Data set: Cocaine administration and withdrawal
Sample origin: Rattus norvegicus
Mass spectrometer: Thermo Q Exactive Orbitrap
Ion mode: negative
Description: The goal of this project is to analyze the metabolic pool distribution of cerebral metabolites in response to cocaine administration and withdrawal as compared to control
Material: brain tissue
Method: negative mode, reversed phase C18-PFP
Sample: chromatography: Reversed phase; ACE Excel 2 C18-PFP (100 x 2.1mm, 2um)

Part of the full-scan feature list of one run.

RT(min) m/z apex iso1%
1.11 299.1 3.8e4 10
1.18 494.2 4.6e4 -
1.18 989.2 1.5e6 36
1.20 168.0 6.5e4 14
1.26 242.0 8.6e4 18
1.30 575.2 4.4e4 16
1.33 236.1 8.0e4 12
1.33 130.0 2.7e5 6
1.34 737.4 1.2e5 16
1.36 818.4 3.0e5 22
1.36 278.1 2.8e5 12
1.36 557.0 2.2e5 21
1.36 899.4 3.8e5 27
1.36 318.0 7.8e4 18
1.37 980.5 3.6e5 -
1.38 521.9 9.5e4 9
1.39 438.0 5.0e4 -
1.39 243.0 1.1e6 12
1.39 133.1 7.7e5 7
1.39 486.9 4.7e5 22
1.39 111.0 3.9e5 -
1.39 377.1 5.4e4 18
1.40 130.0 3.4e5 7
1.40 393.1 7.4e4 20
1.41 179.0 4.5e4 16
1.41 461.9 5.7e4 16
1.42 218.1 1.2e6 10
1.42 437.0 3.0e5 19
1.43 232.0 5.8e4 11
1.46 384.1 7.8e4 18
1.47 247.1 8.2e4 12
1.49 443.2 2.0e5 26
1.49 314.1 5.7e4 19
1.52 405.2 3.0e5 18
1.52 811.1 6.2e4 34
1.53 673.2 1.9e5 28
1.54 267.1 3.3e6 11
1.54 535.0 5.9e5 19
1.54 802.9 3.2e5 41
1.54 275.1 1.0e5 14
